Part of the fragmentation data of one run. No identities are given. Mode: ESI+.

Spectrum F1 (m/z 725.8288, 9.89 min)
Mz: 725.8326; i: 100.0
Mz: 722.4591; i: 0.8
Mz: 685.4409; i: 1.7
Mz: 661.4630; i: 0.7
Mz: 438.2898; i: 0.7
Mz: 337.1063; i: 0.8
Mz: 117.0942; i: 0.8

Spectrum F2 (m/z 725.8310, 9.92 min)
Mz: 725.8303; i: 100.0
Mz: 409.2647; i: 1.0
Mz: 371.2430; i: 1.3
Mz: 337.1041; i: 1.5
Mz: 117.0914; i: 2.1
Mz: 108.0885; i: 1.0

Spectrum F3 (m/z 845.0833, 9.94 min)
Mz: 845.0841; i: 100.0
Mz: 843.5712; i: 4.3
Mz: 842.5889; i: 0.9
Mz: 842.2528; i: 1.0
Mz: 841.9175; i: 1.3
Mz: 841.5831; i: 1.0
Mz: 563.3809; i: 0.9
Mz: 337.1031; i: 0.8
Mz: 115.9637; i: 0.7

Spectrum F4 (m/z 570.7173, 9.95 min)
Mz: 571.0543; i: 100.0
Mz: 570.7208; i: 92.9
Mz: 570.3747; i: 7.7
Mz: 570.0458; i: 4.7
Mz: 569.4574; i: 5.6

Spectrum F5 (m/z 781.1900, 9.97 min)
Mz: 781.1885; i: 100.0
Mz: 373.1003; i: 2.7
Mz: 371.1012; i: 2.7
Mz: 357.0705; i: 7.4
Mz: 356.0727; i: 4.7
Mz: 355.0714; i: 7.3
Mz: 299.0648; i: 3.0
Mz: 285.0092; i: 2.5
Mz: 281.0527; i: 2.8
Mz: 223.0633; i: 3.8

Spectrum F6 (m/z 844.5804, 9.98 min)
Mz: 844.5815; i: 100.0
Mz: 842.5713; i: 0.5
Mz: 842.2494; i: 0.8
Mz: 841.9158; i: 1.3
Mz: 841.5731; i: 1.5
Mz: 337.1073; i: 0.5

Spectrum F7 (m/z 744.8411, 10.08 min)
Mz: 744.8439; i: 100.0
Mz: 621.4106; i: 2.7
Mz: 447.2959; i: 3.0

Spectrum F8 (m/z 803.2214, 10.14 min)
Mz: 803.2179; i: 100.0
Mz: 801.6034; i: 3.1
Mz: 800.5237; i: 2.8
Mz: 745.5110; i: 7.0
Mz: 745.1808; i: 6.5
Mz: 744.8454; i: 2.3

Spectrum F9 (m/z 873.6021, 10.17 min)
Mz: 873.6001; i: 100.0
Mz: 563.3739; i: 0.9
Mz: 525.8494; i: 0.8
Mz: 380.2486; i: 0.8
Mz: 117.0954; i: 1.9

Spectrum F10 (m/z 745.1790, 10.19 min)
Mz: 745.1769; i: 100.0
Mz: 743.4844; i: 1.2
Mz: 554.3809; i: 1.8
Mz: 505.3329; i: 1.6
Mz: 190.9063; i: 1.7
Mz: 186.1251; i: 1.5
Mz: 174.0738; i: 1.3
Mz: 157.1056; i: 1.1

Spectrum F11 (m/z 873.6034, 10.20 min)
Mz: 873.6022; i: 100.0
Mz: 612.4146; i: 0.6
Mz: 583.3928; i: 0.6
Mz: 525.8519; i: 0.6
Mz: 505.3331; i: 0.5
Mz: 496.3308; i: 0.7
Mz: 447.2948; i: 0.6
Mz: 438.2920; i: 0.6
Mz: 389.2578; i: 0.5
Mz: 99.0807; i: 0.6

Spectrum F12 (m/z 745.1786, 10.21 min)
Mz: 745.1769; i: 100.0
Mz: 743.5641; i: 1.4
Mz: 740.2653; i: 1.0
Mz: 525.3557; i: 2.2
Mz: 496.3319; i: 1.4
Mz: 447.2914; i: 1.8
Mz: 233.1133; i: 1.0
Mz: 225.0418; i: 1.1
Mz: 115.9681; i: 1.6

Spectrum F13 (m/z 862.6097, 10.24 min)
Mz: 795.5495; i: 49.0
Mz: 737.5040; i: 70.5
Mz: 679.4573; i: 49.8
Mz: 621.4200; i: 75.6
Mz: 563.3787; i: 67.8
Mz: 505.3360; i: 53.1
Mz: 447.2949; i: 72.3
Mz: 389.2517; i: 72.1
Mz: 175.1343; i: 61.9
Mz: 117.0929; i: 100.0

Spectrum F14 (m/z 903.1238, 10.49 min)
Mz: 903.1240; i: 100.0
Mz: 795.5421; i: 0.6
Mz: 745.1975; i: 1.1
Mz: 621.4216; i: 0.9
Mz: 505.3336; i: 0.6
Mz: 186.1261; i: 1.2
Mz: 157.1248; i: 0.8
Mz: 117.0920; i: 0.8

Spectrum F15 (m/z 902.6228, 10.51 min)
Mz: 902.6217; i: 100.0
Mz: 900.6661; i: 0.6
Mz: 899.6133; i: 0.7
Mz: 679.4675; i: 0.7
Mz: 244.1646; i: 0.7
Mz: 233.1719; i: 0.7
Mz: 186.1249; i: 0.8
Mz: 157.1237; i: 0.9

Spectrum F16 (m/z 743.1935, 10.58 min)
Mz: 679.4620; i: 74.1
Mz: 525.3411; i: 62.9
Mz: 467.3184; i: 60.8
Mz: 438.2943; i: 90.2
Mz: 409.2679; i: 97.9
Mz: 379.2361; i: 64.4
Mz: 261.1302; i: 59.4
Mz: 221.0846; i: 80.4
Mz: 203.0941; i: 100.0
Mz: 115.9665; i: 65.0

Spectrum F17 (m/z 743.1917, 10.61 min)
Mz: 467.8116; i: 26.3
Mz: 467.3134; i: 40.1
Mz: 409.2719; i: 35.6
Mz: 299.0604; i: 29.2
Mz: 203.0969; i: 32.1
Mz: 175.1335; i: 37.2
Mz: 174.0735; i: 46.5
Mz: 157.1235; i: 35.9
Mz: 117.0928; i: 100.0
Mz: 115.9651; i: 37.2

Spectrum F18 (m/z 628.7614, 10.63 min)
Mz: 628.7586; i: 100.0
Mz: 626.0463; i: 5.7
Mz: 625.0291; i: 8.2
Mz: 389.2585; i: 5.0
Mz: 356.0720; i: 4.6
Mz: 355.0692; i: 6.9
Mz: 318.1771; i: 7.1
Mz: 317.1738; i: 18.1
Mz: 281.0488; i: 4.4
Mz: 115.9653; i: 4.0

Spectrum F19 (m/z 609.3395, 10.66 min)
Mz: 609.3389; i: 100.0
Mz: 607.3261; i: 23.9
Mz: 389.2512; i: 1.6
Mz: 355.0752; i: 1.9
Mz: 175.1354; i: 1.7
Mz: 157.1269; i: 1.7
Mz: 117.0921; i: 3.2
Mz: 115.9649; i: 2.7
Mz: 115.0762; i: 1.4
Mz: 99.0816; i: 2.0

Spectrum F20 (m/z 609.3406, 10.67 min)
Mz: 609.3414; i: 100.0
Mz: 607.3246; i: 22.9
Mz: 606.4032; i: 1.4
Mz: 175.1344; i: 3.0
Mz: 117.9598; i: 2.1
Mz: 117.0908; i: 3.1
Mz: 115.0768; i: 1.9
Mz: 108.0871; i: 1.8
Mz: 99.0816; i: 1.2
Mz: 87.0448; i: 1.5

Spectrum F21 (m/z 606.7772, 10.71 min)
Mz: 604.4218; i: 29.2
Mz: 175.1350; i: 93.6
Mz: 166.9870; i: 27.5
Mz: 117.9611; i: 100.0
Mz: 117.0925; i: 37.1
Mz: 115.9660; i: 64.0
Mz: 115.0769; i: 47.9
Mz: 108.0884; i: 32.6
Mz: 101.0965; i: 40.8
Mz: 87.0459; i: 63.3

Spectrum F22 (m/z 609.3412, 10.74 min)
Mz: 609.3405; i: 100.0
Mz: 607.3272; i: 32.0
Mz: 563.3738; i: 2.7
Mz: 175.1341; i: 4.5
Mz: 117.9616; i: 6.7
Mz: 117.0924; i: 8.1
Mz: 115.9659; i: 2.9
Mz: 115.0752; i: 2.7
Mz: 99.0822; i: 3.1
Mz: 87.0474; i: 5.3

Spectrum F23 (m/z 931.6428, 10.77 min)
Mz: 931.6440; i: 100.0
Mz: 447.2952; i: 1.6
Mz: 117.9604; i: 3.1
Mz: 115.9652; i: 2.6

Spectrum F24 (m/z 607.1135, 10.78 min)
Mz: 605.4308; i: 33.8
Mz: 175.1325; i: 28.0
Mz: 117.9614; i: 100.0
Mz: 117.0931; i: 47.5
Mz: 115.9643; i: 93.5
Mz: 99.0808; i: 36.3

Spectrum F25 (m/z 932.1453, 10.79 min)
Mz: 932.1432; i: 100.0
Mz: 115.9614; i: 3.0

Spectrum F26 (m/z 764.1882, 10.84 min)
Mz: 764.1904; i: 100.0
Mz: 621.4152; i: 2.2
Mz: 554.3644; i: 2.2
Mz: 467.3056; i: 3.0
Mz: 439.2965; i: 2.4
Mz: 409.2664; i: 3.2
Mz: 119.9532; i: 4.0
Mz: 117.9605; i: 2.9
Mz: 117.0895; i: 2.3
Mz: 81.0342; i: 3.3

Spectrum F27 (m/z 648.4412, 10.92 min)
Mz: 648.4415; i: 100.0
Mz: 409.2662; i: 1.4
Mz: 338.1110; i: 1.8
Mz: 337.1060; i: 15.8
Mz: 249.0648; i: 1.3
Mz: 193.0185; i: 1.3
Mz: 174.0734; i: 1.8
Mz: 133.9761; i: 2.2
Mz: 117.9606; i: 2.0
Mz: 115.9662; i: 3.8

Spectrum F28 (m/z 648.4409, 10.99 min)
Mz: 648.4415; i: 100.0
Mz: 621.4200; i: 1.4
Mz: 563.3734; i: 0.8
Mz: 505.3358; i: 1.3
Mz: 447.2958; i: 0.8
Mz: 389.2497; i: 0.8
Mz: 337.1057; i: 4.7
Mz: 249.0632; i: 1.2
Mz: 117.0917; i: 1.0
Mz: 115.9651; i: 1.1

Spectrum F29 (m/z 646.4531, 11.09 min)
Mz: 563.3811; i: 49.1
Mz: 505.3374; i: 56.3
Mz: 467.3133; i: 58.5
Mz: 447.2820; i: 61.0
Mz: 438.2869; i: 45.1
Mz: 409.2672; i: 53.4
Mz: 389.2500; i: 47.7
Mz: 337.1021; i: 98.9
Mz: 117.9622; i: 100.0
Mz: 115.9659; i: 52.7

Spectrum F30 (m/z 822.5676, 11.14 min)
Mz: 822.5667; i: 100.0
Mz: 765.5167; i: 2.2
Mz: 765.1910; i: 4.2
Mz: 764.8558; i: 9.6
Mz: 764.5250; i: 17.0
Mz: 764.1805; i: 4.4
Mz: 525.3464; i: 2.1
Mz: 458.3069; i: 1.8
Mz: 117.9620; i: 1.7
Mz: 115.9637; i: 1.8

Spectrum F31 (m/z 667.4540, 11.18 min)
Mz: 667.4532; i: 100.0
Mz: 665.9507; i: 5.4
Mz: 665.5307; i: 1.5
Mz: 664.4680; i: 1.3
Mz: 496.3378; i: 1.9
Mz: 447.3031; i: 1.3
Mz: 380.2490; i: 1.3
Mz: 365.1323; i: 1.3
Mz: 117.9604; i: 3.0
Mz: 115.9659; i: 3.8

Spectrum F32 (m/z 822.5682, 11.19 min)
Mz: 822.5667; i: 100.0
Mz: 765.1901; i: 8.3
Mz: 765.0838; i: 1.8
Mz: 764.8582; i: 9.4
Mz: 764.5245; i: 12.4
Mz: 764.1924; i: 11.4
Mz: 583.3898; i: 2.5
Mz: 553.3743; i: 2.0
Mz: 467.3071; i: 2.3
Mz: 409.2808; i: 1.9

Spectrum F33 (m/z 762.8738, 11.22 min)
Mz: 760.5168; i: 100.0
Mz: 759.3019; i: 67.3
Mz: 680.4633; i: 76.5
Mz: 642.4457; i: 69.3
Mz: 525.8549; i: 91.5
Mz: 496.3345; i: 83.6
Mz: 409.2755; i: 73.9
Mz: 380.2403; i: 86.3
Mz: 342.2223; i: 83.6
Mz: 117.9625; i: 78.4

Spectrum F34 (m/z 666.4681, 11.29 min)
Mz: 663.7310; i: 50.5
Mz: 663.3361; i: 59.9
Mz: 621.4135; i: 72.3
Mz: 563.3788; i: 93.1
Mz: 505.3420; i: 100.0
Mz: 447.3050; i: 55.5
Mz: 438.7892; i: 72.8
Mz: 438.2893; i: 93.1
Mz: 409.2696; i: 49.5
Mz: 117.9630; i: 62.9

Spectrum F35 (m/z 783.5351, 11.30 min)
Mz: 783.5339; i: 100.0
Mz: 781.1868; i: 16.0
Mz: 765.5223; i: 9.4
Mz: 765.1855; i: 7.2
Mz: 764.8539; i: 20.0
Mz: 764.5208; i: 25.6
Mz: 764.1917; i: 13.2
Mz: 668.1158; i: 9.3
Mz: 667.7891; i: 13.8
Mz: 667.4558; i: 8.5

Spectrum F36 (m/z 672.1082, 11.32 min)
Mz: 669.4584; i: 13.6
Mz: 669.3555; i: 3.4
Mz: 669.1266; i: 35.7
Mz: 668.7919; i: 95.8
Mz: 668.4568; i: 100.0
Mz: 668.1239; i: 11.1
Mz: 667.7845; i: 4.6
Mz: 505.3291; i: 3.6
Mz: 249.0674; i: 3.2
Mz: 232.1201; i: 3.5

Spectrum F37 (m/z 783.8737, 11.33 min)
Mz: 783.8710; i: 100.0
Mz: 782.1871; i: 17.0
Mz: 781.1786; i: 12.9
Mz: 765.5295; i: 6.8
Mz: 765.1964; i: 9.8
Mz: 764.8576; i: 18.4
Mz: 764.5234; i: 19.2
Mz: 764.1879; i: 17.6
Mz: 667.7920; i: 14.5
Mz: 667.4603; i: 11.0

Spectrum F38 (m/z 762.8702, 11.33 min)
Mz: 760.2009; i: 52.1
Mz: 758.9475; i: 43.8
Mz: 525.3484; i: 58.3
Mz: 496.3331; i: 47.4
Mz: 467.3172; i: 57.3
Mz: 439.2904; i: 57.8
Mz: 438.2848; i: 55.7
Mz: 389.2506; i: 44.3
Mz: 186.1250; i: 100.0
Mz: 101.0737; i: 55.7

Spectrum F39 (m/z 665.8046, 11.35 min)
Mz: 663.4594; i: 21.1
Mz: 608.3929; i: 20.1
Mz: 607.3932; i: 34.6
Mz: 553.3370; i: 10.1
Mz: 552.3327; i: 18.8
Mz: 551.3298; i: 62.5
Mz: 496.2715; i: 42.3
Mz: 495.2673; i: 100.0
Mz: 447.2965; i: 11.2
Mz: 439.2034; i: 34.0

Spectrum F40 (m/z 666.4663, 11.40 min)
Mz: 664.4721; i: 37.6
Mz: 663.4490; i: 77.5
Mz: 621.4185; i: 36.1
Mz: 607.3962; i: 49.4
Mz: 551.3254; i: 61.9
Mz: 496.2721; i: 44.5
Mz: 495.2668; i: 100.0
Mz: 467.8087; i: 33.8
Mz: 438.7896; i: 46.2
Mz: 409.2688; i: 32.1

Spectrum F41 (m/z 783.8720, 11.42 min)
Mz: 783.8708; i: 100.0
Mz: 781.1864; i: 7.0
Mz: 765.1993; i: 6.2
Mz: 764.8487; i: 10.7
Mz: 764.5331; i: 16.8
Mz: 764.1885; i: 14.4
Mz: 667.7896; i: 4.0
Mz: 667.4510; i: 4.8
Mz: 337.1106; i: 2.9
Mz: 129.9875; i: 2.5

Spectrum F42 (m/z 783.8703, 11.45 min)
Mz: 783.8716; i: 100.0
Mz: 782.1851; i: 3.2
Mz: 781.1882; i: 5.2
Mz: 764.8593; i: 6.0
Mz: 764.5261; i: 7.4
Mz: 764.1838; i: 5.8
Mz: 667.7844; i: 2.4
Mz: 365.1426; i: 2.0
Mz: 226.9527; i: 3.4

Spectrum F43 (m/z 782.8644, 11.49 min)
Mz: 782.8707; i: 100.0
Mz: 781.1866; i: 72.8
Mz: 765.1965; i: 30.7
Mz: 764.8531; i: 28.9
Mz: 764.5248; i: 59.1
Mz: 764.1959; i: 53.1
Mz: 687.1322; i: 18.9
Mz: 265.9677; i: 19.3
Mz: 226.9499; i: 22.8
Mz: 115.9643; i: 19.1

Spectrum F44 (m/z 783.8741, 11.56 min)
Mz: 783.8721; i: 100.0
Mz: 782.2009; i: 1.7
Mz: 781.1910; i: 2.1
Mz: 765.1844; i: 1.1
Mz: 764.8651; i: 1.2
Mz: 764.5319; i: 2.1
Mz: 764.1937; i: 1.1
Mz: 687.4744; i: 1.2
Mz: 218.9227; i: 1.1
Mz: 135.0041; i: 1.0

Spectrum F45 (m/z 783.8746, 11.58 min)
Mz: 783.8719; i: 100.0
Mz: 782.1827; i: 1.2
Mz: 781.1848; i: 1.1
Mz: 764.8744; i: 1.6
Mz: 764.1915; i: 1.5
Mz: 686.7981; i: 1.1
Mz: 337.1070; i: 1.2
Mz: 226.9528; i: 1.7
Mz: 218.9203; i: 1.2
Mz: 158.9693; i: 1.3

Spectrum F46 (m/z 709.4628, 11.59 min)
Mz: 707.4846; i: 7.7
Mz: 707.1717; i: 21.2
Mz: 688.1381; i: 12.3
Mz: 687.8034; i: 41.1
Mz: 687.4709; i: 60.5
Mz: 687.1367; i: 100.0
Mz: 686.8007; i: 88.9
Mz: 365.1374; i: 5.9
Mz: 265.9670; i: 7.4
Mz: 158.9641; i: 8.2

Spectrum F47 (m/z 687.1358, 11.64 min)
Mz: 687.1354; i: 100.0
Mz: 685.4322; i: 1.1

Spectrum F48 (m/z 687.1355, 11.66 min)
Mz: 687.1357; i: 100.0
Mz: 685.4416; i: 1.0

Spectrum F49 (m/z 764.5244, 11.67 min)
Mz: 764.5255; i: 100.0
Mz: 687.1410; i: 19.0
Mz: 686.8036; i: 10.1
Mz: 226.9526; i: 8.8
Mz: 216.9232; i: 13.7
Mz: 158.9659; i: 7.8
Mz: 129.9877; i: 5.4

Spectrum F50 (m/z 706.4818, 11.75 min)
Mz: 706.4839; i: 61.9
Mz: 688.1368; i: 9.7
Mz: 687.8082; i: 35.3
Mz: 687.4691; i: 47.1
Mz: 687.1368; i: 88.7
Mz: 686.7996; i: 100.0
Mz: 365.1360; i: 9.6
Mz: 226.9536; i: 9.9
Mz: 158.9671; i: 14.4
Mz: 129.9887; i: 8.2

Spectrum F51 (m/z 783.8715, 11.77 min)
Mz: 783.8716; i: 100.0
Mz: 782.1921; i: 0.5
Mz: 781.1811; i: 1.4
Mz: 226.9530; i: 1.0
Mz: 186.1272; i: 0.5
Mz: 158.9659; i: 0.7

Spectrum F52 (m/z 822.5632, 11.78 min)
Mz: 822.5652; i: 100.0
Mz: 783.5467; i: 3.5
Mz: 752.9205; i: 3.5
Mz: 687.1357; i: 8.6
Mz: 686.7941; i: 4.8
Mz: 265.9625; i: 4.9
Mz: 236.9895; i: 3.8
Mz: 216.9223; i: 5.2
Mz: 158.9626; i: 3.7

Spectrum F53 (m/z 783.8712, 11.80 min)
Mz: 783.8720; i: 100.0
Mz: 781.1987; i: 0.7
Mz: 496.8328; i: 0.6
Mz: 226.9524; i: 0.8
Mz: 216.9225; i: 0.7
Mz: 90.9765; i: 0.6

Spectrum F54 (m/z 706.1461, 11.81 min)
Mz: 706.1482; i: 100.0
Mz: 687.8050; i: 8.3
Mz: 687.4670; i: 20.5
Mz: 687.1367; i: 33.9
Mz: 686.8010; i: 32.8
Mz: 265.9615; i: 4.0
Mz: 226.9526; i: 10.5
Mz: 216.9229; i: 5.1
Mz: 158.9653; i: 4.7
Mz: 90.9777; i: 3.3

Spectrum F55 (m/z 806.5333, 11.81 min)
Mz: 803.5457; i: 6.9
Mz: 803.2188; i: 15.2
Mz: 802.8865; i: 19.8
Mz: 784.8743; i: 19.0
Mz: 784.5355; i: 40.5
Mz: 784.2052; i: 58.2
Mz: 783.8693; i: 100.0
Mz: 783.5338; i: 82.0
Mz: 687.1348; i: 13.2
Mz: 226.9529; i: 19.7

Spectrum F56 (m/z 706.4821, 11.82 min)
Mz: 706.4822; i: 100.0
Mz: 687.7992; i: 5.9
Mz: 687.4688; i: 14.2
Mz: 687.1345; i: 20.4
Mz: 686.8037; i: 20.2
Mz: 365.1337; i: 4.2
Mz: 226.9536; i: 6.0
Mz: 132.9870; i: 2.0
Mz: 129.9883; i: 1.7
Mz: 90.9772; i: 1.7

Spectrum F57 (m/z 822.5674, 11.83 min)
Mz: 822.5620; i: 100.0
Mz: 783.8730; i: 5.9
Mz: 783.5317; i: 11.6
Mz: 686.7966; i: 6.9
Mz: 226.9549; i: 9.1
Mz: 216.9236; i: 9.4
Mz: 129.9897; i: 7.4
Mz: 90.9785; i: 5.6

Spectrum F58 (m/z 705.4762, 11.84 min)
Mz: 705.4731; i: 100.0
Mz: 687.4667; i: 35.5
Mz: 687.1307; i: 79.0
Mz: 686.7983; i: 50.3
Mz: 365.1321; i: 14.0
Mz: 265.9624; i: 18.4
Mz: 226.9517; i: 54.4
Mz: 158.9625; i: 13.8
Mz: 129.9887; i: 14.8
Mz: 90.9790; i: 13.8

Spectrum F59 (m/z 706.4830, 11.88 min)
Mz: 706.4827; i: 100.0
Mz: 687.4655; i: 1.8
Mz: 687.1348; i: 4.7
Mz: 686.8080; i: 5.0
Mz: 365.1327; i: 1.9
Mz: 337.1106; i: 1.1
Mz: 265.9673; i: 1.3
Mz: 226.9553; i: 3.3
Mz: 216.9191; i: 0.9
Mz: 158.9660; i: 1.9

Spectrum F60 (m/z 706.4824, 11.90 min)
Mz: 706.4818; i: 100.0
Mz: 687.7946; i: 0.6
Mz: 687.4700; i: 0.6
Mz: 687.1307; i: 1.7
Mz: 686.7939; i: 1.2
Mz: 526.3571; i: 0.5
Mz: 447.2950; i: 0.6
Mz: 365.1378; i: 1.4
Mz: 265.9592; i: 0.7
Mz: 226.9502; i: 1.5

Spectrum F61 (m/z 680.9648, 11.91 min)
Mz: 680.9658; i: 100.0
Mz: 467.3062; i: 11.2
Mz: 438.2897; i: 6.6
Mz: 365.1362; i: 27.5
Mz: 338.1100; i: 10.9
Mz: 337.1059; i: 16.1
Mz: 313.2018; i: 7.1
Mz: 265.9597; i: 6.6
Mz: 226.9536; i: 13.9
Mz: 216.9272; i: 8.1

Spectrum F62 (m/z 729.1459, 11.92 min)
Mz: 707.4808; i: 12.4
Mz: 707.1551; i: 28.2
Mz: 706.8212; i: 49.2
Mz: 706.4812; i: 100.0
Mz: 706.1467; i: 82.8
Mz: 686.4417; i: 10.1
Mz: 685.4384; i: 12.0
Mz: 226.9521; i: 14.4
Mz: 216.9271; i: 10.2
Mz: 129.9902; i: 9.0

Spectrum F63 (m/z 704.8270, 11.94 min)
Mz: 687.4624; i: 16.2
Mz: 687.1262; i: 19.5
Mz: 686.8011; i: 32.3
Mz: 680.4657; i: 23.0
Mz: 467.3158; i: 19.7
Mz: 409.2622; i: 16.8
Mz: 365.1358; i: 38.9
Mz: 226.9528; i: 100.0
Mz: 216.9226; i: 33.1
Mz: 129.9915; i: 18.0

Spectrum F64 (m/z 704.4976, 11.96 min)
Mz: 679.4569; i: 32.1
Mz: 438.7921; i: 28.4
Mz: 365.1390; i: 26.3
Mz: 355.0680; i: 35.8
Mz: 226.9527; i: 100.0
Mz: 216.9239; i: 31.2
Mz: 158.9671; i: 39.5
Mz: 129.9900; i: 41.9
Mz: 117.9590; i: 27.5
Mz: 90.9777; i: 26.9

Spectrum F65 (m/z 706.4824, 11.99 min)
Mz: 706.4816; i: 100.0
Mz: 265.9596; i: 0.5
Mz: 226.9535; i: 1.2
Mz: 216.9232; i: 0.7
Mz: 129.9881; i: 0.7
Mz: 90.9759; i: 0.6

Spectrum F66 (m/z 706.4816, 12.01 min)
Mz: 706.4817; i: 100.0
Mz: 496.3294; i: 0.6

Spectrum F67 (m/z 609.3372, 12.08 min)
Mz: 609.3380; i: 100.0
Mz: 607.3221; i: 33.0
Mz: 226.9540; i: 10.1
Mz: 218.9251; i: 7.5
Mz: 216.9241; i: 18.5
Mz: 200.9569; i: 11.5
Mz: 158.9657; i: 8.2
Mz: 148.9395; i: 5.5
Mz: 129.9888; i: 5.6
Mz: 90.9780; i: 6.3

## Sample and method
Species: Homo sapiens
Instrument: maXis
Study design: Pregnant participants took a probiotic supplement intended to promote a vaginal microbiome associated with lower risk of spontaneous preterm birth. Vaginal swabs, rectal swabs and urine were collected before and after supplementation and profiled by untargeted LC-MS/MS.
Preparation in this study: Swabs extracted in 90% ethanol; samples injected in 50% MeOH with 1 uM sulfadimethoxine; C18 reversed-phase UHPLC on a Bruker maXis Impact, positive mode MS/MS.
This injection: treatment: after probiotic supplement; material: rectal swab; method: C18 RP-UHPLC, positive, Bruker maXis Impact; clinical group: pregnant
Project: Seed - Probiotic Supplement During Pregnancy
